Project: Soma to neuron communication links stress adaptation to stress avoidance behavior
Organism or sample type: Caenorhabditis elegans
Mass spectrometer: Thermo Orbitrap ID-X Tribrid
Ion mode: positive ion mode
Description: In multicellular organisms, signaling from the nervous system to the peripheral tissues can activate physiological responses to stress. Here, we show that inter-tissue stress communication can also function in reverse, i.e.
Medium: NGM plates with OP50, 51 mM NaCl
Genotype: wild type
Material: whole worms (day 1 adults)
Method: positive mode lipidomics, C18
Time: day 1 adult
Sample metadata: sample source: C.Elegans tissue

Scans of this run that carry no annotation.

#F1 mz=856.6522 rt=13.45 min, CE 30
[373.132,9%]  [346.297,11%]  [211.899,9%]  [207.004,11%]  [184.073,100%]

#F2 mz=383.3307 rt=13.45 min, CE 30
[383.332,100%]  [315.405,25%]  [126.124,20%]

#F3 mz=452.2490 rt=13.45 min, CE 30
[327.289,58%]  [166.983,51%]  [133.086,100%]  [117.067,50%]  [89.060,59%]

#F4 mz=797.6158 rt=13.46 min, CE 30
[186.078,6%]  [185.076,10%]  [184.073,100%]  [124.999,2%]  [86.096,4%]

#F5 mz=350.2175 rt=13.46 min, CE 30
[236.111,72%]  [212.981,75%]  [162.457,80%]  [89.502,100%]  [72.379,75%]  [55.457,85%]

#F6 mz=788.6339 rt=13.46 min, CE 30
[186.078,7%]  [185.077,21%]  [184.073,100%]  [125.000,2%]  [86.096,3%]

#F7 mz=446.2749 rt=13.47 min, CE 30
[426.470,36%]  [303.360,36%]  [102.127,38%]  [88.112,100%]

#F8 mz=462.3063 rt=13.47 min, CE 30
[451.845,94%]  [406.076,94%]  [206.020,86%]  [122.904,91%]  [110.046,100%]  [102.127,99%]  [90.984,86%]

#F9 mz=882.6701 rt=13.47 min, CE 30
[692.538,14%]  [441.814,13%]  [422.829,14%]  [419.114,12%]  [184.074,100%]

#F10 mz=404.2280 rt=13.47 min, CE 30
[375.279,44%]  [88.112,100%]  [80.800,38%]  [73.131,56%]  [68.930,39%]  [60.632,40%]

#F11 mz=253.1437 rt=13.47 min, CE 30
[216.419,100%]  [210.826,80%]  [180.647,90%]  [123.118,78%]  [54.687,96%]

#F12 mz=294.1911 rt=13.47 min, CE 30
[177.293,95%]  [121.156,100%]  [63.438,92%]

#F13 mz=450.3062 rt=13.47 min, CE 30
[158.056,61%]  [138.788,60%]  [108.192,51%]  [88.112,100%]  [87.109,64%]  [51.611,56%]

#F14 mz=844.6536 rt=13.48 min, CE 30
[786.598,7%]  [687.750,2%]  [617.545,2%]  [616.542,2%]  [358.198,2%]  [184.073,100%]  [184.043,2%]

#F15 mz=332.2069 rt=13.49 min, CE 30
[137.807,85%]  [107.875,87%]  [107.758,89%]  [87.555,100%]  [84.864,86%]

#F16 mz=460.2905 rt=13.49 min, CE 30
[383.312,53%]  [379.868,41%]  [378.216,40%]  [159.066,100%]  [103.032,37%]  [88.112,78%]

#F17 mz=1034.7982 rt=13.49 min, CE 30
[1034.799,100%]  [934.716,13%]  [733.605,27%]  [651.532,22%]  [640.982,8%]  [585.368,8%]  [406.392,7%]  [368.352,50%]  [202.106,15%]  [184.169,53%]  [166.159,10%]  [136.111,7%]

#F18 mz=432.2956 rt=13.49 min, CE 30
[246.452,27%]  [197.367,25%]  [88.112,100%]  [81.911,29%]  [76.234,26%]  [52.812,26%]

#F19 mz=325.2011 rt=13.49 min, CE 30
[191.227,80%]  [186.363,90%]  [102.693,100%]  [100.414,95%]  [73.225,81%]

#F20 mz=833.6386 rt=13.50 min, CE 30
[774.514,30%]  [773.508,10%]  [658.850,8%]  [651.517,9%]  [650.520,100%]  [649.521,19%]  [628.538,16%]  [627.537,9%]  [589.557,45%]  [578.521,13%]  [577.516,9%]  [488.138,7%]  [367.056,9%]  [316.061,7%]  [184.075,12%]  [146.982,73%]  [106.101,7%]  [102.055,29%]

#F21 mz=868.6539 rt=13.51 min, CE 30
[238.863,4%]  [185.997,5%]  [184.073,100%]  [183.827,4%]

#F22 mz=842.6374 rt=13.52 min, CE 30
[822.099,5%]  [643.992,6%]  [616.534,7%]  [615.535,100%]  [269.125,5%]  [221.108,7%]  [184.074,7%]  [170.058,19%]

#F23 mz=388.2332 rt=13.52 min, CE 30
[97.919,21%]  [88.112,100%]  [75.012,22%]  [52.966,23%]

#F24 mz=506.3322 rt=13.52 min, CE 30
[306.163,39%]  [293.100,37%]  [208.219,36%]  [206.151,36%]  [165.021,36%]  [88.112,100%]  [59.060,44%]

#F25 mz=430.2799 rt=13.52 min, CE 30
[339.403,100%]  [162.205,81%]  [160.083,86%]  [102.128,87%]

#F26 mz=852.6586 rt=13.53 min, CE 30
[474.806,6%]  [249.100,8%]  [186.078,7%]  [184.073,100%]

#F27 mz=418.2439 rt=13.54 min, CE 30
[133.308,61%]  [124.314,66%]  [109.704,54%]  [88.112,100%]  [59.675,62%]  [59.060,87%]

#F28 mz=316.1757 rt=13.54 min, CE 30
[292.311,91%]  [203.066,100%]  [121.017,98%]  [100.054,86%]

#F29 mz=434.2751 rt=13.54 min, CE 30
[192.090,97%]  [96.664,87%]  [74.096,100%]  [64.979,84%]  [52.239,80%]  [50.525,85%]

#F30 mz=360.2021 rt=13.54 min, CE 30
[169.891,38%]  [144.061,38%]  [108.016,40%]  [88.112,100%]  [64.087,39%]

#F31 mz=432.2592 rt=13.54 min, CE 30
[241.188,24%]  [119.085,33%]  [88.112,100%]  [59.060,28%]

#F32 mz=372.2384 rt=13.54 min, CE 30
[254.848,31%]  [252.916,29%]  [88.112,100%]  [78.966,29%]

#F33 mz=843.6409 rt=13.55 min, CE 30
[686.003,12%]  [632.281,14%]  [616.538,100%]  [615.534,61%]  [184.074,85%]  [170.058,37%]

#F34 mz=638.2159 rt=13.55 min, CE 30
[333.523,89%]  [235.655,99%]  [161.232,100%]  [86.445,96%]

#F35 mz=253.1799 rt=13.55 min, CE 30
[246.638,93%]  [230.394,92%]  [77.144,97%]  [59.733,100%]  [57.430,93%]

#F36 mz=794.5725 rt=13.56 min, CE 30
[653.549,3%]  [185.077,1%]  [184.073,100%]  [125.000,2%]  [86.096,3%]

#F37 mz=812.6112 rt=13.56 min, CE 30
[186.078,2%]  [185.076,14%]  [184.073,100%]  [124.999,2%]  [86.096,3%]

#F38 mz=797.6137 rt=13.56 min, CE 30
[186.077,2%]  [185.077,5%]  [184.073,100%]  [125.000,2%]  [86.097,2%]

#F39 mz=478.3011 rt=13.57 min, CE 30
[352.446,18%]  [229.492,19%]  [88.112,100%]  [65.340,21%]  [57.338,18%]

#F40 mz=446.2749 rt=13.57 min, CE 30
[248.861,48%]  [170.895,57%]  [100.113,49%]  [88.112,100%]

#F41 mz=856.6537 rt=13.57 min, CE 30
[628.551,17%]  [488.826,12%]  [374.305,13%]  [325.081,12%]  [272.198,14%]  [184.073,100%]  [176.998,12%]

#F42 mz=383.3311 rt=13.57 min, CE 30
[383.332,100%]  [316.710,20%]  [198.185,20%]  [120.912,24%]  [95.085,28%]

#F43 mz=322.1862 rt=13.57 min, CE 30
[314.261,98%]  [223.504,94%]  [212.023,100%]  [156.625,86%]  [119.423,94%]  [76.012,99%]  [75.822,94%]  [50.350,100%]

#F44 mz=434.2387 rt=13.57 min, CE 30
[380.520,93%]  [351.378,84%]  [275.484,87%]  [114.301,77%]  [94.044,83%]  [88.112,100%]  [81.785,72%]  [69.303,82%]

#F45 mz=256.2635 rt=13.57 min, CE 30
[256.263,100%]  [227.082,16%]  [217.965,15%]  [193.124,15%]  [111.044,28%]

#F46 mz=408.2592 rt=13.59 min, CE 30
[235.836,85%]  [144.936,80%]  [126.141,100%]  [70.952,92%]

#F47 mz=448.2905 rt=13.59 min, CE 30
[161.800,35%]  [153.030,32%]  [143.932,34%]  [88.112,100%]  [64.959,36%]

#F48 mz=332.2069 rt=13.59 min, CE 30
[208.274,87%]  [149.120,95%]  [126.709,100%]  [57.485,90%]

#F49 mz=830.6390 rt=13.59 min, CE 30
[604.541,10%]  [603.535,100%]  [549.030,3%]  [265.253,6%]  [184.074,7%]  [170.057,23%]  [146.982,4%]  [135.117,3%]  [121.102,3%]  [109.101,3%]  [95.086,6%]

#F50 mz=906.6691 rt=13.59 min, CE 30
[848.614,6%]  [714.556,5%]  [542.871,6%]  [449.423,5%]  [411.064,4%]  [391.930,5%]  [184.073,100%]  [101.052,4%]

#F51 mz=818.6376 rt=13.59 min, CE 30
[760.591,7%]  [564.372,4%]  [541.995,4%]  [184.073,100%]  [156.197,4%]  [113.094,4%]
